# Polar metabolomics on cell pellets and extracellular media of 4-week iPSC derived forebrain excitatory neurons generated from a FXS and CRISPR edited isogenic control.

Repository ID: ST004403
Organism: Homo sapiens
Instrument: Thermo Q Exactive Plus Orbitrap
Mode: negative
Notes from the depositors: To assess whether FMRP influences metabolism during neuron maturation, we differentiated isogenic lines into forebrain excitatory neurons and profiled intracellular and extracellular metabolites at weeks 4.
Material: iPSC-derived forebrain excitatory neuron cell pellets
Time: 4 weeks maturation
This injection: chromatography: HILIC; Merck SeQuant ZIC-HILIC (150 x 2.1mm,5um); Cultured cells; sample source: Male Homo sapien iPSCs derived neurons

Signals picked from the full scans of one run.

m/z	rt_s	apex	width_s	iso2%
329.112	513	3.7e5	21	2
147.042	513	2.9e5	26	-
299.113	513	1.5e5	11	-
95.960	515	5.0e5	14	-
304.115	515	4.1e5	20	2
72.008	515	2.8e5	11	-
397.115	515	2.8e5	13	-
119.034	515	1.2e5	6	-
157.033	515	9.6e4	10	-
71.012	516	2.3e5	70	-
174.056	517	4.4e5	7	-
245.062	517	2.9e5	15	-
174.116	517	2.6e5	6	-
143.053	517	2.1e5	20	-
174.018	517	2.1e5	16	-
113.043	517	9.8e4	6	-
136.051	519	7.5e5	6	-
95.961	519	6.7e5	9	-
80.964	519	3.8e5	7	-
427.126	519	1.0e5	6	-
152.011	520	6.4e5	21	-
121.028	520	4.0e5	50	-
228.064	520	4.0e5	20	-
280.036	520	3.0e5	13	-
343.127	520	1.6e5	13	-
144.066	520	1.3e5	107	-
246.063	520	9.7e4	26	-
183.061	522	3.7e5	23	-
146.054	522	2.8e5	23	-
174.113	522	2.3e5	4	-
136.043	523	6.6e5	16	-
173.965	523	1.6e5	6	-
315.097	523	1.4e5	13	-
125.071	524	1.3e5	19	-
153.066	524	1.0e5	19	-
99.019	526	7.9e5	20	-
125.035	526	7.5e5	14	-
86.023	526	6.9e5	21	-
138.066	526	6.6e5	14	-
111.019	526	6.1e5	14	-
97.039	526	6.1e5	21	-
111.055	526	5.8e5	19	-
152.046	526	5.1e5	14	-
108.056	526	4.4e5	21	-
134.071	526	4.1e5	19	-
166.061	526	4.1e5	20	-
94.029	526	4.0e5	21	-
94.003	526	3.9e5	9	-
96.008	526	3.8e5	23	-
196.062	526	3.6e5	19	-
98.035	526	3.4e5	23	-
135.067	526	3.3e5	16	-
199.073	526	2.4e5	20	-
137.046	526	2.2e5	9	-
176.057	526	2.2e5	19	-
115.014	526	2.1e5	7	-
182.047	526	2.1e5	19	-
287.050	526	2.0e5	10	-
185.046	526	1.9e5	21	-
79.029	526	1.8e5	9	-
126.030	526	1.8e5	23	-
118.003	526	1.8e5	9	-
149.035	526	1.8e5	13	-
84.019	526	1.6e5	9	-
153.030	526	1.6e5	11	-
133.026	526	1.6e5	20	-
232.084	526	1.6e5	6	-
219.088	526	1.6e5	14	-
189.041	526	1.6e5	17	-
141.066	526	1.6e5	33	-
94.040	526	1.4e5	10	-
218.068	526	1.4e5	16	-
218.104	526	1.4e5	14	-
144.019	526	1.3e5	7	-
217.084	526	1.3e5	11	-
207.088	526	1.3e5	9	-
141.030	526	1.3e5	10	-
206.068	526	1.2e5	9	-
97.003	526	1.2e5	9	-
251.105	526	1.2e5	6	-
190.061	526	1.2e5	9	-
137.054	526	1.2e5	7	-
172.070	526	1.2e5	13	-
136.014	526	1.1e5	6	-
220.084	526	1.1e5	8	-
227.068	526	1.1e5	4	-
187.073	526	1.0e5	6	-
164.065	526	9.8e4	9	-
300.049	528	7.3e5	16	4
194.012	529	5.3e5	10	-
334.126	529	2.8e5	11	-
154.011	529	1.5e5	16	-
393.095	529	1.4e5	24	-
133.040	530	5.8e5	20	-
150.030	530	4.7e5	19	-
228.089	530	3.7e5	3	-
132.019	530	3.6e5	13	-
140.046	530	3.6e5	20	-
76.003	530	3.5e5	9	-
212.094	530	3.4e5	21	-
